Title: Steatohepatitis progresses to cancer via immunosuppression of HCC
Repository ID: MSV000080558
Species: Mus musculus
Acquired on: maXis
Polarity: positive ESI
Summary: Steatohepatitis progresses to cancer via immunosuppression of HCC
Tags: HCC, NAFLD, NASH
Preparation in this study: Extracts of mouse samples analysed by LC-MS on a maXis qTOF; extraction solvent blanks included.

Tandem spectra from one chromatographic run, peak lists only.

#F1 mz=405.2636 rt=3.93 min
Masse 403.254 Int. 83, Masse 403.194 Int. 54, Masse 395.198 Int. 53, Masse 387.257 Int. 100, Masse 371.260 Int. 65, Masse 369.241 Int. 95, Masse 351.230 Int. 66, Masse 333.223 Int. 65, Masse 159.120 Int. 61, Masse 145.100 Int. 56

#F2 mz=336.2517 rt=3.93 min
Masse 336.255 Int. 100, Masse 334.234 Int. 19, Masse 317.207 Int. 28, Masse 317.177 Int. 20, Masse 305.210 Int. 19, Masse 261.114 Int. 13, Masse 229.128 Int. 13, Masse 195.066 Int. 21, Masse 173.134 Int. 13, Masse 135.081 Int. 13

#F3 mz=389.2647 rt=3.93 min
Masse 389.270 Int. 100, Masse 387.257 Int. 73, Masse 387.180 Int. 54, Masse 371.255 Int. 85, Masse 371.121 Int. 49, Masse 355.116 Int. 39, Masse 353.247 Int. 66, Masse 329.244 Int. 38, Masse 149.129 Int. 41, Masse 105.070 Int. 38

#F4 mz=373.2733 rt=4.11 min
Masse 373.276 Int. 100, Masse 371.255 Int. 45, Masse 371.183 Int. 25, Masse 355.261 Int. 32, Masse 353.245 Int. 33, Masse 320.263 Int. 24, Masse 245.154 Int. 28, Masse 213.162 Int. 26, Masse 159.122 Int. 29, Masse 135.113 Int. 28

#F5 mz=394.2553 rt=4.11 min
Masse 394.257 Int. 89, Masse 392.221 Int. 62, Masse 385.753 Int. 42, Masse 385.250 Int. 100, Masse 374.273 Int. 48, Masse 371.202 Int. 56, Masse 231.207 Int. 38, Masse 171.090 Int. 35, Masse 118.124 Int. 71, Masse 86.096 Int. 61

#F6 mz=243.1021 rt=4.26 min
Masse 243.105 Int. 75, Masse 232.121 Int. 6, Masse 181.123 Int. 6, Masse 149.061 Int. 5, Masse 136.022 Int. 5, Masse 133.064 Int. 100, Masse 124.046 Int. 8, Masse 123.045 Int. 92, Masse 107.048 Int. 64, Masse 79.050 Int. 6

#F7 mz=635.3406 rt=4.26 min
Masse 590.305 Int. 22, Masse 589.301 Int. 59, Masse 511.272 Int. 27, Masse 510.257 Int. 25, Masse 467.241 Int. 23, Masse 466.235 Int. 35, Masse 465.226 Int. 22, Masse 388.195 Int. 35, Masse 387.190 Int. 100, Masse 358.149 Int. 23

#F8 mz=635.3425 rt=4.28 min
Masse 635.345 Int. 54, Masse 589.299 Int. 34, Masse 511.262 Int. 38, Masse 510.255 Int. 25, Masse 467.232 Int. 16, Masse 465.223 Int. 29, Masse 464.218 Int. 20, Masse 388.198 Int. 28, Masse 387.191 Int. 100, Masse 358.154 Int. 19

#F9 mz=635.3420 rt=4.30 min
Masse 635.342 Int. 76, Masse 590.304 Int. 14, Masse 589.305 Int. 24, Masse 511.264 Int. 24, Masse 510.255 Int. 15, Masse 465.225 Int. 24, Masse 464.217 Int. 13, Masse 388.195 Int. 27, Masse 387.192 Int. 100, Masse 358.151 Int. 19

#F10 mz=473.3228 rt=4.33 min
Masse 473.327 Int. 73, Masse 471.322 Int. 61, Masse 471.230 Int. 88, Masse 455.320 Int. 100, Masse 453.299 Int. 84, Masse 287.139 Int. 66, Masse 201.166 Int. 55, Masse 173.135 Int. 56, Masse 159.116 Int. 96, Masse 133.100 Int. 77

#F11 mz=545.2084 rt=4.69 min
Masse 545.208 Int. 100, Masse 543.326 Int. 48, Masse 527.197 Int. 41, Masse 509.182 Int. 21, Masse 491.181 Int. 23, Masse 447.238 Int. 28, Masse 430.230 Int. 19, Masse 429.227 Int. 35, Masse 411.219 Int. 55, Masse 86.097 Int. 22

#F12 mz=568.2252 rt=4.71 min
Masse 546.205 Int. 14, Masse 545.209 Int. 100, Masse 528.199 Int. 13, Masse 527.196 Int. 55, Masse 491.171 Int. 10, Masse 447.240 Int. 24, Masse 430.233 Int. 9, Masse 429.235 Int. 32, Masse 411.223 Int. 38, Masse 393.210 Int. 12

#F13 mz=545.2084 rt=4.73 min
Masse 545.206 Int. 100, Masse 543.331 Int. 36, Masse 543.302 Int. 30, Masse 527.194 Int. 42, Masse 430.308 Int. 23, Masse 429.300 Int. 81, Masse 411.288 Int. 23, Masse 411.221 Int. 28, Masse 393.209 Int. 33, Masse 187.147 Int. 20

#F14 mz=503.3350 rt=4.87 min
Masse 501.295 Int. 69, Masse 485.326 Int. 73, Masse 469.326 Int. 72, Masse 467.311 Int. 59, Masse 465.291 Int. 58, Masse 457.327 Int. 73, Masse 451.319 Int. 88, Masse 221.155 Int. 100, Masse 147.117 Int. 84, Masse 133.102 Int. 87

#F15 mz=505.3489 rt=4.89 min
Masse 503.340 Int. 57, Masse 487.341 Int. 65, Masse 487.314 Int. 58, Masse 485.328 Int. 59, Masse 469.332 Int. 100, Masse 451.320 Int. 74, Masse 229.162 Int. 50, Masse 187.148 Int. 72, Masse 175.150 Int. 43, Masse 173.135 Int. 61

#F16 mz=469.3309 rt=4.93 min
Masse 469.334 Int. 100, Masse 467.319 Int. 22, Masse 453.303 Int. 35, Masse 451.321 Int. 29, Masse 231.175 Int. 22, Masse 217.157 Int. 22, Masse 173.130 Int. 24, Masse 159.117 Int. 24, Masse 145.098 Int. 20, Masse 107.088 Int. 27

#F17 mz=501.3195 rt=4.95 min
Masse 501.327 Int. 100, Masse 498.310 Int. 35, Masse 485.343 Int. 24, Masse 483.308 Int. 40, Masse 467.316 Int. 29, Masse 189.160 Int. 27, Masse 187.149 Int. 25, Masse 159.114 Int. 35, Masse 145.101 Int. 32, Masse 121.102 Int. 31

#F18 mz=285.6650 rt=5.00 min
Masse 274.158 Int. 54, Masse 272.158 Int. 75, Masse 260.146 Int. 100, Masse 251.142 Int. 96, Masse 242.140 Int. 49, Masse 233.132 Int. 68, Masse 224.124 Int. 82, Masse 215.119 Int. 83, Masse 206.115 Int. 39, Masse 81.072 Int. 23

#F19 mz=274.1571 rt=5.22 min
Masse 272.153 Int. 62, Masse 263.153 Int. 100, Masse 260.135 Int. 51, Masse 242.145 Int. 39, Masse 233.123 Int. 66, Masse 224.123 Int. 68, Masse 221.789 Int. 33, Masse 209.124 Int. 32, Masse 155.076 Int. 42, Masse 135.112 Int. 34

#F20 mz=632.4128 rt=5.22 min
Masse 632.412 Int. 100, Masse 623.407 Int. 9, Masse 492.215 Int. 9, Masse 465.252 Int. 7, Masse 448.253 Int. 8, Masse 447.242 Int. 39, Masse 432.189 Int. 12, Masse 429.228 Int. 15, Masse 373.265 Int. 6, Masse 355.265 Int. 18

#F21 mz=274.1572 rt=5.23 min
Masse 272.254 Int. 28, Masse 272.155 Int. 74, Masse 260.147 Int. 45, Masse 250.138 Int. 37, Masse 242.134 Int. 23, Masse 233.127 Int. 100, Masse 226.130 Int. 32, Masse 225.120 Int. 26, Masse 224.124 Int. 85, Masse 215.117 Int. 59

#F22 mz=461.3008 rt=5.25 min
Masse 461.304 Int. 100, Masse 443.279 Int. 8, Masse 405.241 Int. 14, Masse 394.239 Int. 7, Masse 393.236 Int. 20, Masse 337.177 Int. 44, Masse 274.143 Int. 32, Masse 208.096 Int. 11, Masse 205.159 Int. 7, Masse 130.086 Int. 11

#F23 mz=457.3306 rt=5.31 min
Masse 457.327 Int. 95, Masse 455.304 Int. 100, Masse 440.323 Int. 81, Masse 337.177 Int. 95, Masse 175.148 Int. 66, Masse 173.133 Int. 79, Masse 171.117 Int. 67, Masse 163.147 Int. 78, Masse 159.115 Int. 67, Masse 121.100 Int. 81

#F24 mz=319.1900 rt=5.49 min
Masse 319.193 Int. 93, Masse 306.676 Int. 60, Masse 306.172 Int. 58, Masse 303.671 Int. 26, Masse 301.182 Int. 49, Masse 283.167 Int. 22, Masse 203.104 Int. 38, Masse 165.092 Int. 100, Masse 137.099 Int. 25, Masse 123.042 Int. 25

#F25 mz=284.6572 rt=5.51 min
Masse 273.146 Int. 23, Masse 271.147 Int. 40, Masse 265.182 Int. 39, Masse 262.144 Int. 43, Masse 253.136 Int. 36, Masse 250.132 Int. 27, Masse 241.125 Int. 47, Masse 232.121 Int. 100, Masse 223.119 Int. 98, Masse 167.034 Int. 22

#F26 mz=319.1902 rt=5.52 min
Masse 319.193 Int. 73, Masse 306.676 Int. 48, Masse 302.187 Int. 24, Masse 301.178 Int. 68, Masse 256.136 Int. 52, Masse 239.121 Int. 23, Masse 224.133 Int. 24, Masse 203.106 Int. 45, Masse 165.095 Int. 100, Masse 149.098 Int. 26

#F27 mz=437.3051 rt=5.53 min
Masse 435.227 Int. 68, Masse 409.261 Int. 61, Masse 310.182 Int. 63, Masse 201.158 Int. 72, Masse 200.148 Int. 74, Masse 199.149 Int. 100, Masse 173.136 Int. 88, Masse 149.132 Int. 78, Masse 147.117 Int. 79, Masse 145.098 Int. 96

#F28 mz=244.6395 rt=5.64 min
Masse 242.135 Int. 100, Masse 233.132 Int. 67, Masse 224.122 Int. 49, Masse 215.114 Int. 8, Masse 209.054 Int. 8, Masse 206.113 Int. 9, Masse 198.091 Int. 6, Masse 185.053 Int. 7, Masse 180.102 Int. 7, Masse 170.081 Int. 9

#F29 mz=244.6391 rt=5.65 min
Masse 242.874 Int. 7, Masse 242.136 Int. 100, Masse 233.130 Int. 60, Masse 224.123 Int. 52, Masse 215.121 Int. 10, Masse 197.112 Int. 13, Masse 190.116 Int. 8, Masse 169.068 Int. 11, Masse 158.108 Int. 7, Masse 105.068 Int. 10

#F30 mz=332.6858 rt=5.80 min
Masse 331.185 Int. 88, Masse 321.673 Int. 50, Masse 321.175 Int. 86, Masse 315.200 Int. 33, Masse 309.666 Int. 100, Masse 287.199 Int. 34, Masse 283.157 Int. 33, Masse 280.155 Int. 70, Masse 271.143 Int. 34, Masse 216.135 Int. 31

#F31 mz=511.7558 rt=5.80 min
Masse 509.299 Int. 21, Masse 509.273 Int. 17, Masse 501.246 Int. 21, Masse 500.748 Int. 78, Masse 500.243 Int. 100, Masse 491.490 Int. 16, Masse 481.085 Int. 42, Masse 473.334 Int. 20, Masse 418.243 Int. 19, Masse 161.131 Int. 21

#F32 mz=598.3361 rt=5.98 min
Masse 596.313 Int. 9, Masse 595.362 Int. 7, Masse 457.363 Int. 5, Masse 355.262 Int. 9, Masse 208.061 Int. 100, Masse 190.050 Int. 21, Masse 180.103 Int. 6, Masse 163.061 Int. 5, Masse 162.056 Int. 57, Masse 146.058 Int. 8

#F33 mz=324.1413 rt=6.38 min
Masse 324.141 Int. 100, Masse 322.189 Int. 14, Masse 277.137 Int. 27, Masse 272.159 Int. 11, Masse 263.148 Int. 15, Masse 203.030 Int. 10, Masse 172.087 Int. 12, Masse 155.035 Int. 31, Masse 133.104 Int. 10, Masse 123.119 Int. 16

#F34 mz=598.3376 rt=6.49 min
Masse 598.343 Int. 5, Masse 580.323 Int. 4, Masse 356.271 Int. 8, Masse 355.265 Int. 23, Masse 209.062 Int. 9, Masse 208.061 Int. 100, Masse 190.050 Int. 25, Masse 163.058 Int. 4, Masse 162.055 Int. 37, Masse 146.059 Int. 6

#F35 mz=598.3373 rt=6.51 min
Masse 580.328 Int. 4, Masse 562.310 Int. 4, Masse 356.263 Int. 5, Masse 355.262 Int. 27, Masse 209.063 Int. 8, Masse 208.061 Int. 100, Masse 190.051 Int. 21, Masse 163.056 Int. 5, Masse 162.056 Int. 41, Masse 146.059 Int. 4

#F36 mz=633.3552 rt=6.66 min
Masse 633.359 Int. 100, Masse 631.421 Int. 11, Masse 631.349 Int. 12, Masse 630.447 Int. 10, Masse 630.380 Int. 7, Masse 318.303 Int. 23, Masse 207.115 Int. 7, Masse 191.179 Int. 8, Masse 175.059 Int. 15, Masse 86.095 Int. 7

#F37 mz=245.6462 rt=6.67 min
Masse 238.829 Int. 15, Masse 234.139 Int. 100, Masse 225.133 Int. 80, Masse 215.060 Int. 15, Masse 207.119 Int. 15, Masse 177.087 Int. 25, Masse 134.108 Int. 20, Masse 117.072 Int. 18, Masse 83.089 Int. 19, Masse 81.068 Int. 36

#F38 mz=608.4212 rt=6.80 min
Masse 608.418 Int. 100, Masse 599.417 Int. 15, Masse 467.267 Int. 17, Masse 450.263 Int. 11, Masse 449.256 Int. 39, Masse 447.244 Int. 15, Masse 431.248 Int. 23, Masse 413.241 Int. 27, Masse 358.282 Int. 26, Masse 357.278 Int. 99

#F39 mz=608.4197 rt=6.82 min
Masse 608.422 Int. 100, Masse 599.415 Int. 17, Masse 449.262 Int. 22, Masse 432.252 Int. 14, Masse 431.249 Int. 34, Masse 430.237 Int. 14, Masse 413.232 Int. 18, Masse 358.283 Int. 39, Masse 357.278 Int. 90, Masse 339.269 Int. 13

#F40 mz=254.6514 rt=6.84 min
Masse 245.141 Int. 23, Masse 234.139 Int. 92, Masse 233.130 Int. 76, Masse 225.137 Int. 100, Masse 224.128 Int. 43, Masse 197.100 Int. 22, Masse 178.092 Int. 25, Masse 172.093 Int. 16, Masse 163.074 Int. 14, Masse 105.125 Int. 20

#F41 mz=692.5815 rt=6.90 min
Masse 358.283 Int. 2, Masse 301.293 Int. 12, Masse 300.289 Int. 73, Masse 300.237 Int. 2, Masse 283.283 Int. 12, Masse 283.249 Int. 2, Masse 282.280 Int. 100, Masse 264.266 Int. 6, Masse 252.268 Int. 10

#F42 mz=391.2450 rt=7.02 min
Masse 391.247 Int. 100, Masse 389.322 Int. 2, Masse 389.265 Int. 14, Masse 371.261 Int. 2, Masse 358.883 Int. 1, Masse 341.172 Int. 1, Masse 222.823 Int. 1, Masse 132.061 Int. 2, Masse 95.084 Int. 2, Masse 85.065 Int. 1

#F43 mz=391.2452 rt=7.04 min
Masse 391.246 Int. 100, Masse 389.267 Int. 11, Masse 389.193 Int. 3, Masse 389.172 Int. 2, Masse 377.309 Int. 2, Masse 368.857 Int. 2, Masse 184.074 Int. 2, Masse 167.083 Int. 2, Masse 149.026 Int. 3, Masse 110.070 Int. 4

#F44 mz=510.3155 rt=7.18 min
Masse 510.319 Int. 100, Masse 508.413 Int. 10, Masse 508.327 Int. 12, Masse 493.303 Int. 4, Masse 492.309 Int. 14, Masse 300.263 Int. 12, Masse 299.259 Int. 56, Masse 184.073 Int. 20, Masse 114.092 Int. 83, Masse 99.069 Int. 4

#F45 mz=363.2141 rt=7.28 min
Masse 363.212 Int. 100, Masse 361.235 Int. 12, Masse 349.331 Int. 5, Masse 345.189 Int. 8, Masse 289.218 Int. 9, Masse 272.163 Int. 5, Masse 184.078 Int. 7, Masse 149.022 Int. 10, Masse 147.027 Int. 5, Masse 112.083 Int. 5

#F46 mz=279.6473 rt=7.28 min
Masse 278.137 Int. 53, Masse 228.979 Int. 74, Masse 216.975 Int. 54, Masse 184.072 Int. 90, Masse 180.962 Int. 57, Masse 172.950 Int. 100, Masse 136.931 Int. 74, Masse 123.114 Int. 49, Masse 118.921 Int. 78, Masse 112.988 Int. 64

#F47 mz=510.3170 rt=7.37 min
Masse 510.323 Int. 100, Masse 508.338 Int. 65, Masse 507.367 Int. 12, Masse 507.323 Int. 10, Masse 434.296 Int. 8, Masse 300.263 Int. 18, Masse 299.257 Int. 21, Masse 184.072 Int. 60, Masse 114.091 Int. 57, Masse 104.106 Int. 27

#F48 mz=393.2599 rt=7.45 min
Masse 393.261 Int. 100, Masse 391.246 Int. 13, Masse 348.303 Int. 3, Masse 307.207 Int. 2, Masse 279.231 Int. 2, Masse 267.700 Int. 1, Masse 239.147 Int. 2, Masse 189.131 Int. 2, Masse 164.061 Int. 2, Masse 116.069 Int. 3

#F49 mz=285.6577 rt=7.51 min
Masse 277.156 Int. 58, Masse 268.299 Int. 46, Masse 249.237 Int. 39, Masse 228.975 Int. 36, Masse 184.073 Int. 100, Masse 177.179 Int. 46, Masse 175.155 Int. 40, Masse 154.946 Int. 81, Masse 136.928 Int. 58, Masse 125.002 Int. 48

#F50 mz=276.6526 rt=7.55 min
Masse 267.884 Int. 52, Masse 253.181 Int. 65, Masse 253.144 Int. 100, Masse 222.146 Int. 55, Masse 221.119 Int. 65, Masse 209.156 Int. 78, Masse 191.181 Int. 63, Masse 129.097 Int. 74, Masse 107.070 Int. 52, Masse 81.069 Int. 82

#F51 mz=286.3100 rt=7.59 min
Masse 286.307 Int. 78, Masse 277.158 Int. 26, Masse 269.299 Int. 17, Masse 268.884 Int. 11, Masse 268.297 Int. 100, Masse 268.177 Int. 12, Masse 268.146 Int. 14, Masse 254.151 Int. 16, Masse 216.975 Int. 16, Masse 184.072 Int. 21

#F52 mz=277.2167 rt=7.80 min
Masse 277.215 Int. 100, Masse 268.258 Int. 10, Masse 259.199 Int. 12, Masse 175.148 Int. 13, Masse 162.945 Int. 10, Masse 151.115 Int. 9, Masse 121.100 Int. 18, Masse 107.091 Int. 11, Masse 93.069 Int. 12, Masse 79.053 Int. 18

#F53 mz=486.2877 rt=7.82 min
Masse 483.363 Int. 10, Masse 469.332 Int. 3, Masse 467.276 Int. 8, Masse 450.269 Int. 3, Masse 449.270 Int. 11, Masse 393.241 Int. 4, Masse 314.276 Int. 25, Masse 313.274 Int. 100, Masse 173.022 Int. 2, Masse 155.009 Int. 6

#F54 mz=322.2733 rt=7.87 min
Masse 322.269 Int. 100, Masse 320.154 Int. 16, Masse 307.263 Int. 18, Masse 305.295 Int. 29, Masse 279.232 Int. 28, Masse 261.222 Int. 23, Masse 145.102 Int. 18, Masse 139.082 Int. 15, Masse 97.100 Int. 16, Masse 81.069 Int. 16

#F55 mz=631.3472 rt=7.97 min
Masse 539.290 Int. 16, Masse 319.062 Int. 6, Masse 318.070 Int. 11, Masse 317.062 Int. 100, Masse 281.042 Int. 21, Masse 243.025 Int. 10, Masse 207.002 Int. 14, Masse 173.023 Int. 8, Masse 155.012 Int. 10, Masse 98.982 Int. 18

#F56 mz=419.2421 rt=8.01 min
Masse 419.240 Int. 67, Masse 401.235 Int. 33, Masse 400.333 Int. 15, Masse 399.326 Int. 39, Masse 263.126 Int. 12, Masse 237.110 Int. 24, Masse 231.101 Int. 11, Masse 223.169 Int. 11, Masse 198.086 Int. 13, Masse 197.083 Int. 100

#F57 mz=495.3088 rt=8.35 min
Masse 495.304 Int. 71, Masse 353.308 Int. 6, Masse 327.290 Int. 20, Masse 305.283 Int. 8, Masse 247.058 Int. 9, Masse 229.046 Int. 55, Masse 173.021 Int. 32, Masse 155.012 Int. 100, Masse 98.984 Int. 21, Masse 95.084 Int. 6

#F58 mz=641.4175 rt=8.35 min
Masse 639.400 Int. 45, Masse 638.421 Int. 13, Masse 624.409 Int. 33, Masse 623.418 Int. 100, Masse 521.323 Int. 30, Masse 227.045 Int. 13, Masse 184.072 Int. 20, Masse 157.033 Int. 13, Masse 145.061 Int. 36, Masse 137.059 Int. 25

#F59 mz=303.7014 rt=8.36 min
Masse 292.695 Int. 100, Masse 292.193 Int. 89, Masse 291.168 Int. 18, Masse 289.690 Int. 22, Masse 281.193 Int. 20, Masse 260.171 Int. 16, Masse 228.981 Int. 20, Masse 116.001 Int. 15, Masse 109.100 Int. 42, Masse 97.990 Int. 23

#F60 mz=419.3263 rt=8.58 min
Masse 419.325 Int. 100, Masse 417.337 Int. 16, Masse 399.329 Int. 9, Masse 385.308 Int. 13, Masse 269.226 Int. 8, Masse 217.199 Int. 9, Masse 203.180 Int. 7, Masse 201.162 Int. 6, Masse 137.060 Int. 10, Masse 133.106 Int. 7

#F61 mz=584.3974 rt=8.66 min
Masse 584.401 Int. 26, Masse 582.361 Int. 16, Masse 568.385 Int. 15, Masse 567.381 Int. 35, Masse 566.386 Int. 100, Masse 562.354 Int. 15, Masse 561.344 Int. 58, Masse 202.125 Int. 13, Masse 152.070 Int. 15, Masse 137.060 Int. 15

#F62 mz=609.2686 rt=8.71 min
Masse 609.272 Int. 54, Masse 607.451 Int. 100, Masse 607.357 Int. 10, Masse 607.320 Int. 5, Masse 581.276 Int. 5, Masse 549.246 Int. 8, Masse 521.251 Int. 8, Masse 338.241 Int. 6, Masse 337.233 Int. 9, Masse 165.091 Int. 9

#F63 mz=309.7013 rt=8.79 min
Masse 307.204 Int. 20, Masse 299.198 Int. 15, Masse 298.693 Int. 45, Masse 298.192 Int. 100, Masse 296.194 Int. 23, Masse 286.686 Int. 29, Masse 266.172 Int. 18, Masse 257.169 Int. 22, Masse 248.160 Int. 20, Masse 239.156 Int. 36

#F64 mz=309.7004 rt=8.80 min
Masse 307.703 Int. 28, Masse 307.199 Int. 35, Masse 299.202 Int. 18, Masse 298.697 Int. 67, Masse 298.194 Int. 100, Masse 295.694 Int. 17, Masse 287.184 Int. 13, Masse 248.158 Int. 29, Masse 239.154 Int. 48, Masse 230.150 Int. 16

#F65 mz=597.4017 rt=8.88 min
Masse 595.491 Int. 11, Masse 543.359 Int. 13, Masse 427.360 Int. 27, Masse 421.363 Int. 17, Masse 404.361 Int. 33, Masse 403.357 Int. 100, Masse 147.041 Int. 12, Masse 140.070 Int. 12, Masse 123.045 Int. 35, Masse 99.041 Int. 17

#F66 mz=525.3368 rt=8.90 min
Masse 525.340 Int. 100, Masse 523.393 Int. 9, Masse 523.362 Int. 10, Masse 523.305 Int. 5, Masse 522.311 Int. 4, Masse 353.304 Int. 7, Masse 184.075 Int. 9, Masse 173.021 Int. 5, Masse 159.118 Int. 7, Masse 104.107 Int. 6

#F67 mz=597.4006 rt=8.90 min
Masse 595.365 Int. 13, Masse 577.296 Int. 19, Masse 543.367 Int. 34, Masse 429.369 Int. 14, Masse 427.363 Int. 24, Masse 421.361 Int. 18, Masse 404.359 Int. 35, Masse 403.357 Int. 100, Masse 123.043 Int. 24, Masse 99.040 Int. 26

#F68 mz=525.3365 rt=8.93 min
Masse 525.341 Int. 100, Masse 523.420 Int. 6, Masse 523.343 Int. 5, Masse 522.358 Int. 9, Masse 483.337 Int. 4, Masse 353.303 Int. 19, Masse 184.074 Int. 14, Masse 155.015 Int. 6, Masse 145.085 Int. 8, Masse 142.025 Int. 6

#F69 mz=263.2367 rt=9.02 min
Masse 263.235 Int. 100, Masse 245.227 Int. 13, Masse 230.151 Int. 8, Masse 165.160 Int. 8, Masse 163.152 Int. 13, Masse 155.153 Int. 10, Masse 123.114 Int. 8, Masse 107.085 Int. 9, Masse 97.102 Int. 10, Masse 95.085 Int. 10

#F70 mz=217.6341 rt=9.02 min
Masse 215.133 Int. 25, Masse 206.126 Int. 100, Masse 197.120 Int. 56, Masse 196.134 Int. 10, Masse 167.024 Int. 16, Masse 149.013 Int. 80, Masse 131.003 Int. 47, Masse 109.101 Int. 8, Masse 93.072 Int. 9, Masse 82.071 Int. 7

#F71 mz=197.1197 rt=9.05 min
Masse 197.120 Int. 61, Masse 167.142 Int. 13, Masse 167.024 Int. 24, Masse 149.010 Int. 85, Masse 137.131 Int. 13, Masse 131.044 Int. 19, Masse 131.002 Int. 100, Masse 123.118 Int. 17, Masse 96.088 Int. 19, Masse 83.083 Int. 17

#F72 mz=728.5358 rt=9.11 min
Masse 552.399 Int. 15, Masse 551.899 Int. 45, Masse 551.397 Int. 66, Masse 377.266 Int. 24, Masse 375.262 Int. 10, Masse 374.759 Int. 50, Masse 374.258 Int. 100, Masse 337.205 Int. 18, Masse 319.196 Int. 6, Masse 197.120 Int. 5

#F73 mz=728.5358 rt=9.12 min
Masse 552.399 Int. 12, Masse 551.898 Int. 42, Masse 551.396 Int. 59, Masse 377.266 Int. 40, Masse 375.262 Int. 13, Masse 374.760 Int. 51, Masse 374.258 Int. 100, Masse 337.205 Int. 22, Masse 319.196 Int. 7, Masse 131.001 Int. 7

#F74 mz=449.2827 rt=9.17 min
Masse 449.282 Int. 100, Masse 447.356 Int. 34, Masse 432.270 Int. 24, Masse 431.268 Int. 63, Masse 429.380 Int. 14, Masse 401.225 Int. 17, Masse 387.212 Int. 14, Masse 183.041 Int. 23, Masse 177.054 Int. 34, Masse 149.098 Int. 25

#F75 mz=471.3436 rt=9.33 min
Masse 471.344 Int. 100, Masse 469.346 Int. 7, Masse 469.268 Int. 12, Masse 456.284 Int. 5, Masse 344.180 Int. 11, Masse 329.232 Int. 5, Masse 328.214 Int. 5, Masse 242.116 Int. 6, Masse 165.088 Int. 6, Masse 121.101 Int. 5

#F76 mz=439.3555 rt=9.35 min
Masse 439.354 Int. 100, Masse 249.188 Int. 20, Masse 205.192 Int. 24, Masse 204.182 Int. 20, Masse 203.180 Int. 72, Masse 191.179 Int. 83, Masse 189.164 Int. 38, Masse 151.076 Int. 23, Masse 135.117 Int. 15, Masse 133.100 Int. 18

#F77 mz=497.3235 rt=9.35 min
Masse 497.329 Int. 72, Masse 495.372 Int. 14, Masse 495.301 Int. 16, Masse 423.291 Int. 8, Masse 229.046 Int. 50, Masse 173.020 Int. 34, Masse 155.010 Int. 100, Masse 140.066 Int. 7, Masse 98.983 Int. 29, Masse 75.043 Int. 7

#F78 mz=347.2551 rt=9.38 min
Masse 347.255 Int. 100, Masse 345.230 Int. 9, Masse 331.207 Int. 6, Masse 331.110 Int. 5, Masse 329.299 Int. 4, Masse 303.174 Int. 4, Masse 232.230 Int. 6, Masse 184.075 Int. 4, Masse 123.079 Int. 5, Masse 97.013 Int. 5

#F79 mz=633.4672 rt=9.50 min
Masse 633.467 Int. 100, Masse 631.449 Int. 6, Masse 630.437 Int. 7, Masse 630.393 Int. 2, Masse 449.239 Int. 2, Masse 338.235 Int. 2, Masse 337.234 Int. 14, Masse 335.222 Int. 2, Masse 319.225 Int. 2, Masse 86.097 Int. 2

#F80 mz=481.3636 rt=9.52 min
Masse 481.367 Int. 100, Masse 479.345 Int. 16, Masse 479.306 Int. 11, Masse 478.253 Int. 6, Masse 335.247 Int. 7, Masse 202.110 Int. 10, Masse 184.070 Int. 8, Masse 179.072 Int. 6, Masse 165.088 Int. 6, Masse 89.064 Int. 5

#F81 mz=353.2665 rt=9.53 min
Masse 353.263 Int. 100, Masse 351.760 Int. 10, Masse 351.294 Int. 19, Masse 351.255 Int. 18, Masse 349.210 Int. 7, Masse 305.241 Int. 7, Masse 246.115 Int. 8, Masse 112.025 Int. 7, Masse 109.095 Int. 7, Masse 97.100 Int. 13

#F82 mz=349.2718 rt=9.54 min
Masse 349.271 Int. 100, Masse 347.255 Int. 11, Masse 332.214 Int. 2, Masse 331.216 Int. 5, Masse 329.111 Int. 2, Masse 313.204 Int. 2, Masse 164.948 Int. 2, Masse 125.138 Int. 2, Masse 112.030 Int. 4, Masse 83.090 Int. 2

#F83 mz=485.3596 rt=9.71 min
Masse 485.359 Int. 100, Masse 483.434 Int. 2, Masse 483.374 Int. 22, Masse 482.367 Int. 6, Masse 482.315 Int. 3, Masse 468.358 Int. 4, Masse 467.345 Int. 2, Masse 321.278 Int. 5, Masse 197.076 Int. 2, Masse 165.087 Int. 2

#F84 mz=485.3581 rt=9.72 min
Masse 485.359 Int. 100, Masse 483.419 Int. 2, Masse 483.372 Int. 15, Masse 482.370 Int. 4, Masse 482.291 Int. 3, Masse 449.287 Int. 2, Masse 322.282 Int. 2, Masse 321.278 Int. 3, Masse 197.080 Int. 3, Masse 151.077 Int. 2

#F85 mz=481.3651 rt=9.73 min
Masse 481.362 Int. 100, Masse 479.349 Int. 41, Masse 479.310 Int. 40, Masse 479.244 Int. 7, Masse 478.365 Int. 7, Masse 445.361 Int. 7, Masse 321.273 Int. 11, Masse 179.074 Int. 6, Masse 165.090 Int. 17, Masse 143.078 Int. 6

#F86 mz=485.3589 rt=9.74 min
Masse 485.358 Int. 100, Masse 483.368 Int. 23, Masse 483.346 Int. 24, Masse 482.377 Int. 5, Masse 482.321 Int. 3, Masse 482.287 Int. 3, Masse 322.284 Int. 3, Masse 321.272 Int. 8, Masse 233.178 Int. 3, Masse 197.079 Int. 3

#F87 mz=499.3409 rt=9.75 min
Masse 499.340 Int. 100, Masse 497.349 Int. 8, Masse 497.324 Int. 8, Masse 497.276 Int. 11, Masse 496.337 Int. 5, Masse 412.362 Int. 3, Masse 411.370 Int. 3, Masse 372.204 Int. 3, Masse 370.206 Int. 3, Masse 89.023 Int. 4

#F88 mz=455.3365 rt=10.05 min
Masse 455.332 Int. 100, Masse 453.400 Int. 7, Masse 437.308 Int. 5, Masse 435.331 Int. 5, Masse 416.937 Int. 5, Masse 409.347 Int. 15, Masse 201.162 Int. 6, Masse 175.144 Int. 9, Masse 165.092 Int. 5, Masse 97.100 Int. 7

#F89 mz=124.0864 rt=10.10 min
Masse 124.089 Int. 100, Masse 83.058 Int. 6

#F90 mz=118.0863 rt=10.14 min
Masse 118.088 Int. 100, Masse 76.933 Int. 5

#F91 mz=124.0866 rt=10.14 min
Masse 124.087 Int. 100, Masse 124.038 Int. 25, Masse 123.089 Int. 12, Masse 123.054 Int. 7

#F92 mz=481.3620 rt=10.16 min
Masse 481.365 Int. 100, Masse 479.350 Int. 38, Masse 479.321 Int. 21, Masse 479.278 Int. 13, Masse 451.363 Int. 10, Masse 443.344 Int. 9, Masse 407.331 Int. 6, Masse 353.306 Int. 7, Masse 188.110 Int. 8, Masse 177.071 Int. 6

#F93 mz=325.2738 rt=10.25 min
Masse 325.270 Int. 62, Masse 281.235 Int. 12, Masse 280.236 Int. 32, Masse 279.230 Int. 100, Masse 261.221 Int. 20, Masse 251.239 Int. 11, Masse 233.222 Int. 10, Masse 109.104 Int. 10, Masse 99.082 Int. 20, Masse 81.070 Int. 14

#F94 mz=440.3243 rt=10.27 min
Masse 440.323 Int. 100, Masse 377.829 Int. 24, Masse 374.201 Int. 29, Masse 301.244 Int. 19, Masse 215.144 Int. 22, Masse 183.032 Int. 19, Masse 179.077 Int. 22, Masse 176.989 Int. 19, Masse 165.091 Int. 48, Masse 109.101 Int. 19

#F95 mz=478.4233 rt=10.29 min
Masse 478.416 Int. 11, Masse 476.377 Int. 9, Masse 475.327 Int. 7, Masse 460.294 Int. 4, Masse 459.341 Int. 5, Masse 419.367 Int. 5, Masse 418.373 Int. 13, Masse 417.370 Int. 100, Masse 138.065 Int. 4, Masse 137.059 Int. 83

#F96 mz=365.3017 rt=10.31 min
Masse 365.301 Int. 100, Masse 363.288 Int. 36, Masse 363.213 Int. 13, Masse 363.182 Int. 11, Masse 350.331 Int. 10, Masse 347.324 Int. 10, Masse 321.207 Int. 11, Masse 249.135 Int. 10, Masse 210.099 Int. 11, Masse 203.016 Int. 22

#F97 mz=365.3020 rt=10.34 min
Masse 365.299 Int. 73, Masse 363.289 Int. 100, Masse 363.184 Int. 6, Masse 229.211 Int. 6, Masse 209.161 Int. 7, Masse 205.018 Int. 9, Masse 193.050 Int. 6, Masse 191.107 Int. 6, Masse 186.132 Int. 5, Masse 149.023 Int. 10

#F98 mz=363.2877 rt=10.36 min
Masse 363.283 Int. 100, Masse 361.320 Int. 6, Masse 361.278 Int. 5, Masse 343.257 Int. 5, Masse 220.051 Int. 6, Masse 200.142 Int. 5, Masse 191.035 Int. 5, Masse 178.983 Int. 5, Masse 158.002 Int. 5, Masse 142.976 Int. 5

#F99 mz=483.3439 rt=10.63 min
Masse 483.342 Int. 100, Masse 481.365 Int. 61, Masse 481.257 Int. 4, Masse 480.375 Int. 3, Masse 480.344 Int. 6, Masse 359.248 Int. 4, Masse 313.280 Int. 5, Masse 303.196 Int. 3, Masse 247.748 Int. 3, Masse 184.073 Int. 4

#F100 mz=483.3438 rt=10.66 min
Masse 483.342 Int. 100, Masse 481.366 Int. 79, Masse 480.351 Int. 14, Masse 467.343 Int. 5, Masse 444.310 Int. 6, Masse 322.253 Int. 6, Masse 216.120 Int. 4, Masse 172.081 Int. 5, Masse 147.118 Int. 5, Masse 93.068 Int. 4

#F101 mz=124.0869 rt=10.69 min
Masse 124.086 Int. 100, Masse 80.049 Int. 7

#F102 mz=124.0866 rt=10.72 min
Masse 124.087 Int. 100, Masse 107.057 Int. 7

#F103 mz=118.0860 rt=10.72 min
Masse 118.086 Int. 100, Masse 76.933 Int. 8

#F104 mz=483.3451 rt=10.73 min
Masse 483.344 Int. 100, Masse 481.363 Int. 61, Masse 480.348 Int. 4, Masse 480.280 Int. 3, Masse 450.293 Int. 3, Masse 443.818 Int. 2, Masse 396.275 Int. 2, Masse 313.272 Int. 3, Masse 172.079 Int. 3, Masse 106.069 Int. 2

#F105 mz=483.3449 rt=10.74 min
Masse 483.344 Int. 100, Masse 481.365 Int. 37, Masse 481.241 Int. 4, Masse 480.390 Int. 3, Masse 467.344 Int. 2, Masse 397.259 Int. 3, Masse 283.812 Int. 3, Masse 252.953 Int. 3, Masse 160.113 Int. 2, Masse 107.084 Int. 2

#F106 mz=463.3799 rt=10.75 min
Masse 463.375 Int. 98, Masse 461.352 Int. 28, Masse 445.371 Int. 56, Masse 443.356 Int. 37, Masse 427.354 Int. 27, Masse 418.254 Int. 22, Masse 417.260 Int. 23, Masse 166.092 Int. 21, Masse 165.089 Int. 100, Masse 97.099 Int. 15

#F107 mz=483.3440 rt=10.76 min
Masse 483.343 Int. 100, Masse 481.365 Int. 60, Masse 481.282 Int. 6, Masse 481.243 Int. 10, Masse 480.924 Int. 5, Masse 463.391 Int. 6, Masse 347.187 Int. 5, Masse 212.115 Int. 4, Masse 137.134 Int. 7, Masse 122.100 Int. 4

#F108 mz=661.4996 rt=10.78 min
Masse 661.500 Int. 100, Masse 659.461 Int. 4, Masse 658.479 Int. 5, Masse 658.435 Int. 2, Masse 658.395 Int. 2, Masse 347.259 Int. 11, Masse 339.246 Int. 2, Masse 338.235 Int. 18, Masse 337.235 Int. 60, Masse 195.114 Int. 2

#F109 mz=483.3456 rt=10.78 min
Masse 483.345 Int. 100, Masse 481.363 Int. 69, Masse 481.238 Int. 11, Masse 480.375 Int. 5, Masse 445.268 Int. 4, Masse 378.117 Int. 5, Masse 313.276 Int. 4, Masse 296.117 Int. 4, Masse 228.108 Int. 5, Masse 99.080 Int. 4

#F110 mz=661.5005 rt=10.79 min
Masse 661.500 Int. 100, Masse 659.481 Int. 7, Masse 659.405 Int. 2, Masse 658.551 Int. 3, Masse 658.472 Int. 5, Masse 348.259 Int. 6, Masse 347.254 Int. 16, Masse 338.236 Int. 11, Masse 337.235 Int. 66, Masse 337.165 Int. 2

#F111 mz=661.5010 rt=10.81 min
Masse 661.500 Int. 100, Masse 659.482 Int. 8, Masse 659.400 Int. 2, Masse 658.470 Int. 4, Masse 348.259 Int. 2, Masse 347.255 Int. 12, Masse 339.232 Int. 2, Masse 338.239 Int. 6, Masse 337.235 Int. 34, Masse 216.065 Int. 4

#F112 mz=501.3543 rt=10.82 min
Masse 501.355 Int. 100, Masse 499.394 Int. 13, Masse 499.339 Int. 36, Masse 498.836 Int. 16, Masse 498.369 Int. 24, Masse 458.010 Int. 14, Masse 457.353 Int. 17, Masse 229.122 Int. 12, Masse 177.054 Int. 34, Masse 140.074 Int. 13

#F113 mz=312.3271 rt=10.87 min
Masse 312.329 Int. 100, Masse 310.305 Int. 8, Masse 293.273 Int. 7, Masse 293.212 Int. 6, Masse 257.267 Int. 7, Masse 256.264 Int. 7, Masse 213.072 Int. 6, Masse 156.142 Int. 10, Masse 105.072 Int. 7, Masse 97.102 Int. 6

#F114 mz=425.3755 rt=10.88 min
Masse 425.375 Int. 100, Masse 407.367 Int. 22, Masse 231.209 Int. 17, Masse 203.180 Int. 20, Masse 177.165 Int. 17, Masse 149.134 Int. 19, Masse 147.116 Int. 22, Masse 137.133 Int. 20, Masse 123.117 Int. 21, Masse 95.086 Int. 21

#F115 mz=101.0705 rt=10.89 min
Masse 101.072 Int. 100, Masse 98.007 Int. 22

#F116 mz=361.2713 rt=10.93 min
Masse 361.269 Int. 100, Masse 340.032 Int. 11, Masse 223.104 Int. 9, Masse 212.010 Int. 12, Masse 171.111 Int. 10, Masse 163.077 Int. 11, Masse 158.971 Int. 13, Masse 149.024 Int. 23, Masse 123.080 Int. 12, Masse 97.100 Int. 9

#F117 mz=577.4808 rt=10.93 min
Masse 577.484 Int. 100, Masse 575.466 Int. 6, Masse 575.361 Int. 22, Masse 574.389 Int. 10, Masse 569.823 Int. 6, Masse 305.255 Int. 7, Masse 221.142 Int. 8, Masse 216.142 Int. 7, Masse 184.071 Int. 8, Masse 151.114 Int. 7

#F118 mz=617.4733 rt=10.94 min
Masse 617.473 Int. 100, Masse 615.456 Int. 30, Masse 615.292 Int. 2, Masse 614.458 Int. 3, Masse 614.391 Int. 3, Masse 337.243 Int. 3, Masse 321.239 Int. 3, Masse 319.222 Int. 3, Masse 258.184 Int. 2, Masse 137.059 Int. 2
